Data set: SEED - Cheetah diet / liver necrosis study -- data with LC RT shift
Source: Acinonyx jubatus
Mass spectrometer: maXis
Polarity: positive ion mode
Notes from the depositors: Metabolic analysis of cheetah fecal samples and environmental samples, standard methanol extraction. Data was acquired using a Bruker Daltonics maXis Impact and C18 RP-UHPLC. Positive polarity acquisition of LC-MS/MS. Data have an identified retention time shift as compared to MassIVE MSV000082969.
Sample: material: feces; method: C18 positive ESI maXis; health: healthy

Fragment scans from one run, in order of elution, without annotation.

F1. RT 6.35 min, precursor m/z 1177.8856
339.269 (11.5), 357.280 (100.0), 358.283 (49.4), 359.286 (6.3), 375.290 (33.7), 376.293 (8.8), 767.583 (5.6), 785.594 (26.6), 786.597 (15.1)

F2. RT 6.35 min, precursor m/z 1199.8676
415.283 (100.0), 416.286 (26.5), 417.290 (4.2), 433.294 (13.3), 807.575 (19.0), 808.579 (10.3)

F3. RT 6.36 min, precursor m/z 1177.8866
339.269 (13.4), 357.280 (100.0), 358.283 (52.5), 359.286 (6.8), 375.290 (33.3), 376.293 (8.9), 767.583 (5.3), 785.594 (25.4), 786.597 (14.2)

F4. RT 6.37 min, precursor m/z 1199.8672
413.267 (8.0), 415.283 (100.0), 416.287 (25.9), 433.294 (12.9), 807.575 (17.0), 808.579 (8.8)

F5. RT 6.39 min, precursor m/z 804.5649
357.279 (28.4), 358.283 (7.6), 413.267 (66.4), 414.270 (16.4), 415.282 (100.0), 416.286 (17.7), 433.294 (12.6)

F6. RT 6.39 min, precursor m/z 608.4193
357.279 (100.0), 358.283 (25.0), 413.240 (6.8), 429.231 (17.3), 431.248 (28.4), 432.251 (8.8), 447.242 (21.9), 449.258 (30.2), 450.261 (6.7), 467.269 (12.8)

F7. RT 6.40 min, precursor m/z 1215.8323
431.253 (4.6), 821.525 (34.1), 822.526 (17.9), 823.540 (100.0), 824.544 (50.0), 825.545 (15.2)

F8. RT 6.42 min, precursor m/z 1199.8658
413.267 (41.1), 414.269 (11.6), 415.282 (100.0), 416.286 (25.5), 417.288 (4.0), 433.293 (14.4), 807.574 (14.4), 808.578 (6.8)

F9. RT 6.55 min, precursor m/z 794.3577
292.205 (13.4), 293.211 (5.4), 674.331 (10.6), 675.315 (8.3), 734.335 (23.4), 735.344 (13.1), 794.355 (100.0)

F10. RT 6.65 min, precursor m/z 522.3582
104.107 (17.6), 120.081 (33.4), 166.086 (85.7), 184.073 (100.0), 213.164 (13.2), 215.180 (11.4), 321.256 (32.1), 339.270 (39.2), 504.350 (35.4), 520.339 (18.3)

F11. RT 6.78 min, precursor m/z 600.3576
559.332 (29.9), 560.333 (11.4), 577.341 (100.0), 578.345 (35.5), 579.342 (9.2), 595.352 (28.0), 596.352 (9.0)

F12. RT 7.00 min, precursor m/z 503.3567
136.922 (2.6), 501.352 (11.8), 503.355 (100.0)

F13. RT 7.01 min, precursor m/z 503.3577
501.357 (11.7), 503.357 (100.0)

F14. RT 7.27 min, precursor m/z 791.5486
397.240 (8.0), 415.253 (60.6), 416.255 (15.5), 433.262 (82.2), 434.268 (15.1), 451.274 (100.0), 452.276 (33.9), 453.273 (6.5), 791.550 (60.6)

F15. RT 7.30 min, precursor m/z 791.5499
397.242 (5.6), 415.254 (34.5), 416.259 (16.9), 433.264 (53.5), 434.264 (11.1), 435.265 (5.4), 451.273 (100.0), 452.275 (21.7), 791.550 (32.9)

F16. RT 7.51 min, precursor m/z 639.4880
321.210 (21.8), 339.221 (88.4), 340.222 (20.0), 357.231 (100.0), 358.236 (26.1), 375.242 (38.5), 376.244 (8.9), 639.482 (26.6)

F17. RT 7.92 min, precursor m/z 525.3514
525.349 (100.0), 525.849 (66.9)

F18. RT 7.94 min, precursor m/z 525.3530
525.350 (100.0), 525.853 (57.0)

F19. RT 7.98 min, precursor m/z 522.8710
135.122 (78.2), 184.888 (100.0)

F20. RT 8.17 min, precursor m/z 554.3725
299.194 (3.4), 389.249 (2.5), 448.292 (2.0), 515.318 (3.6), 551.631 (2.1), 554.372 (100.0)

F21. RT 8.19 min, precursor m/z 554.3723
207.034 (2.0), 313.197 (3.2), 447.291 (2.2), 515.308 (2.2), 551.633 (2.2), 554.372 (100.0)

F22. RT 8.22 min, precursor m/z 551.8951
157.604 (61.7), 353.269 (68.1), 447.288 (100.0)

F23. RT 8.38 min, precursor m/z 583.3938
313.198 (3.1), 389.248 (2.1), 558.012 (3.6), 583.393 (100.0)

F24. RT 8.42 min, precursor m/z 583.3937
331.211 (2.7), 389.249 (3.6), 447.305 (2.3), 448.301 (1.7), 505.338 (1.6), 558.005 (1.7), 583.393 (100.0)

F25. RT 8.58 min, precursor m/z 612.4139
612.340 (2.8), 612.414 (100.0)

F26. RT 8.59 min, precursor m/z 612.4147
117.090 (3.7), 284.817 (1.5), 331.208 (1.6), 389.248 (1.7), 612.414 (100.0)

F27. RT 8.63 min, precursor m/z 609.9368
117.091 (100.0), 331.219 (62.1), 389.255 (47.1), 505.337 (82.8)

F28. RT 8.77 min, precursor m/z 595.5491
97.103 (5.9), 99.062 (6.1), 121.100 (6.5), 135.119 (4.8), 184.886 (7.1), 310.310 (6.8), 313.288 (4.7), 577.538 (19.1), 578.541 (7.1), 595.550 (100.0)

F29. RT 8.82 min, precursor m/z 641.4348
121.014 (4.4), 137.010 (5.4), 153.002 (3.0), 171.015 (2.7), 284.812 (1.6), 389.249 (2.0), 391.307 (6.3), 447.294 (1.9), 505.340 (2.2), 641.437 (100.0)

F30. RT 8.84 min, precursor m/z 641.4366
117.091 (1.7), 121.013 (5.2), 137.008 (5.1), 138.010 (1.6), 153.002 (2.1), 171.015 (7.1), 284.817 (1.7), 391.309 (1.9), 641.437 (100.0)

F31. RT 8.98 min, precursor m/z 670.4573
121.011 (3.1), 137.011 (3.2), 162.906 (3.8), 171.017 (2.7), 419.336 (3.1), 668.242 (2.5), 670.456 (100.0)

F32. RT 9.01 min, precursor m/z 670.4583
137.008 (1.8), 215.147 (1.9), 316.779 (1.7), 370.814 (1.7), 389.248 (2.6), 391.308 (2.8), 447.296 (2.1), 563.387 (1.8), 621.434 (1.8), 670.456 (100.0)

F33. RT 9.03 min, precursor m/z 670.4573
162.908 (3.2), 171.015 (3.9), 173.010 (2.2), 175.135 (2.1), 334.786 (2.3), 355.796 (2.1), 411.341 (2.3), 670.457 (100.0)

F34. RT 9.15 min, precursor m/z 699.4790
391.305 (6.7), 643.580 (5.5), 699.477 (100.0)

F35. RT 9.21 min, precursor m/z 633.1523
223.062 (8.1), 225.066 (5.3), 285.006 (3.4), 301.063 (6.4), 355.069 (7.3), 356.071 (5.8), 357.067 (8.8), 358.072 (6.0), 361.027 (4.4), 633.150 (100.0)

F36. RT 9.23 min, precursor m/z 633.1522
223.067 (5.7), 281.052 (3.8), 283.045 (3.8), 299.063 (3.8), 300.063 (3.8), 355.073 (6.8), 356.069 (8.4), 357.067 (9.0), 358.067 (4.2), 633.149 (100.0)

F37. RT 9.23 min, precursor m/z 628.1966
223.063 (75.8), 225.046 (34.1), 285.009 (33.0), 299.063 (46.8), 355.071 (100.0), 356.072 (43.0), 357.066 (28.6), 359.030 (19.3), 371.099 (23.5), 625.034 (21.8)

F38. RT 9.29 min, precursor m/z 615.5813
140.069 (5.3), 393.970 (6.5), 540.010 (5.3), 615.585 (100.0)

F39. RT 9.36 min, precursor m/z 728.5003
186.124 (3.8), 728.498 (100.0)

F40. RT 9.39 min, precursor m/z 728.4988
117.093 (2.2), 284.816 (2.1), 728.498 (100.0)

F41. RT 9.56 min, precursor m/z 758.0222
615.596 (3.9), 758.018 (100.0)

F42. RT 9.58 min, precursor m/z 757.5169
447.295 (5.3), 737.501 (3.8), 757.520 (100.0)

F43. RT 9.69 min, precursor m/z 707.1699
281.054 (3.3), 285.007 (3.2), 287.004 (3.2), 300.061 (3.6), 301.065 (4.7), 355.068 (4.4), 356.061 (3.3), 357.071 (8.9), 361.024 (3.5), 707.169 (100.0)

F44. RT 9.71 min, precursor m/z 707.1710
223.065 (7.8), 283.051 (3.4), 299.066 (3.6), 343.022 (3.0), 355.070 (8.2), 356.067 (2.9), 357.067 (10.3), 359.034 (4.0), 361.027 (3.7), 707.168 (100.0)

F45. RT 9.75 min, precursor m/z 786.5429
184.074 (4.3), 190.901 (5.0), 284.815 (11.8), 679.458 (3.2), 786.539 (100.0)

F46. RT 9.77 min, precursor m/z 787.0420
184.075 (10.1), 184.889 (3.7), 190.903 (6.1), 284.815 (16.7), 505.330 (3.5), 785.523 (3.6), 787.040 (100.0)

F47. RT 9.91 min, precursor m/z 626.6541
190.902 (6.4), 476.999 (4.6), 478.994 (6.1), 541.007 (17.6), 542.005 (5.6), 559.013 (7.2), 623.034 (100.0), 623.961 (4.8), 624.036 (80.1), 625.038 (9.2)

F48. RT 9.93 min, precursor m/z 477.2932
121.012 (5.7), 147.117 (6.7), 171.014 (6.7), 253.043 (100.0), 254.043 (12.7), 307.107 (6.4), 309.105 (49.9), 310.104 (10.6), 365.165 (19.7), 366.168 (13.4)

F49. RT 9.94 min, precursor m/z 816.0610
190.903 (9.1), 284.816 (5.7), 816.058 (100.0)

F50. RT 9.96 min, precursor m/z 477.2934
147.117 (15.0), 253.043 (100.0), 254.046 (18.7), 271.052 (9.4), 309.105 (66.0), 310.108 (24.6), 327.121 (7.2), 365.168 (39.5), 366.171 (7.7), 383.180 (11.5)

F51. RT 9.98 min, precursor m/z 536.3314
253.043 (28.0), 254.050 (7.3), 281.297 (9.6), 282.280 (100.0), 283.283 (11.4), 299.303 (21.1), 309.104 (33.0), 310.107 (8.3), 365.169 (34.9), 499.273 (10.3)

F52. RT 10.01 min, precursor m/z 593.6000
309.325 (21.1), 310.313 (100.0), 311.315 (21.1), 327.337 (30.7), 328.344 (4.5), 593.600 (6.3)

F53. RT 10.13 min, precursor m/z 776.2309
223.064 (30.2), 285.013 (16.9), 299.063 (37.9), 341.019 (17.6), 355.069 (100.0), 356.073 (38.3), 357.068 (27.0), 359.027 (39.2), 371.102 (30.9), 429.087 (28.3)

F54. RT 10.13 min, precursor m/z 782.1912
287.011 (6.9), 299.065 (6.2), 355.073 (9.0), 356.069 (7.6), 357.068 (16.2), 358.068 (13.2), 359.030 (8.6), 373.098 (6.0), 431.090 (4.8), 782.191 (100.0)

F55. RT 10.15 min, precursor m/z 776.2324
223.063 (32.1), 281.051 (16.1), 285.011 (19.1), 299.063 (40.0), 355.070 (100.0), 356.071 (29.8), 357.066 (21.7), 359.029 (28.0), 371.102 (24.3), 429.088 (18.8)

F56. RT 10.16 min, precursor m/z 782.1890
299.064 (6.4), 301.061 (9.4), 355.067 (7.6), 356.072 (7.8), 357.069 (13.2), 358.066 (7.7), 359.067 (6.1), 362.023 (6.5), 373.101 (7.7), 782.192 (100.0)

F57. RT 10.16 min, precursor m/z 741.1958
149.046 (38.9), 167.056 (28.9), 225.044 (38.6), 281.051 (58.5), 299.062 (100.0), 300.061 (27.4), 341.019 (26.2), 355.072 (28.6), 359.029 (53.1), 415.036 (32.6)

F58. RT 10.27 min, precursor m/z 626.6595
477.989 (4.6), 478.987 (6.2), 540.009 (4.7), 541.008 (17.8), 542.019 (7.3), 559.025 (8.5), 622.030 (5.4), 623.031 (100.0), 624.036 (69.4), 625.037 (12.0)

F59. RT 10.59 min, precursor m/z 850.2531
223.065 (25.6), 285.011 (20.2), 299.063 (30.5), 341.019 (16.1), 355.070 (100.0), 356.071 (34.5), 357.069 (23.8), 359.029 (29.2), 371.100 (32.0), 429.089 (23.6)

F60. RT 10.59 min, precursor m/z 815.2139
149.045 (30.1), 167.053 (24.0), 221.085 (20.0), 239.095 (40.0), 281.051 (23.8), 299.062 (63.2), 355.070 (100.0), 356.071 (33.3), 359.028 (33.0), 415.039 (33.6)

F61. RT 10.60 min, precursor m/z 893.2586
223.064 (18.7), 281.054 (17.2), 299.060 (39.4), 341.018 (16.0), 355.070 (100.0), 356.072 (64.2), 357.065 (29.5), 359.027 (34.6), 371.104 (24.9), 429.091 (32.6)

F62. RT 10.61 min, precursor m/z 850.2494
223.064 (19.9), 281.052 (16.4), 285.009 (15.3), 299.063 (28.8), 355.071 (100.0), 356.069 (40.4), 357.070 (21.9), 359.028 (26.6), 371.100 (31.8), 429.089 (29.6)

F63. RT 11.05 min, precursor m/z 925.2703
223.063 (15.6), 299.063 (29.0), 355.070 (100.0), 356.071 (31.2), 357.068 (19.5), 359.031 (23.6), 371.101 (42.1), 429.090 (35.8), 445.120 (18.6), 922.010 (36.0)

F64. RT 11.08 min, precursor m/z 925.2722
285.010 (17.1), 299.063 (31.1), 341.020 (20.6), 355.070 (100.0), 356.071 (36.3), 357.068 (24.0), 359.028 (31.1), 371.100 (44.7), 429.090 (29.0), 922.009 (37.4)

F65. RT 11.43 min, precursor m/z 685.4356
685.322 (1.4), 685.438 (100.0)

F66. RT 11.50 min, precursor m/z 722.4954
495.268 (22.5), 496.269 (6.8), 551.330 (21.4), 552.336 (12.2), 607.392 (24.5), 608.399 (13.0), 663.454 (16.1), 664.453 (5.5), 685.434 (100.0), 686.441 (20.0)

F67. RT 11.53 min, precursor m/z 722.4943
495.267 (20.7), 496.269 (5.7), 551.325 (19.6), 552.333 (8.1), 607.391 (11.8), 608.386 (5.4), 663.453 (12.5), 664.469 (5.8), 685.435 (100.0), 686.438 (26.1)

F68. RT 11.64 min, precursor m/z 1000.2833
223.064 (26.8), 299.058 (26.4), 355.070 (100.0), 356.073 (39.1), 357.068 (23.2), 359.027 (52.0), 371.103 (67.0), 372.100 (21.9), 429.090 (43.3), 445.119 (22.9)

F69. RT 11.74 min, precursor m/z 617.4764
393.972 (19.2), 415.973 (13.6), 455.994 (18.2), 475.991 (17.6), 477.994 (36.7), 540.006 (100.0), 558.012 (23.8), 559.519 (81.0), 560.524 (28.1), 615.580 (22.6)

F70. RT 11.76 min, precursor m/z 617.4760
331.954 (22.1), 393.969 (24.3), 413.978 (16.1), 455.982 (13.6), 477.991 (42.3), 540.006 (94.9), 558.015 (41.4), 559.518 (100.0), 560.526 (41.2), 615.582 (32.7)
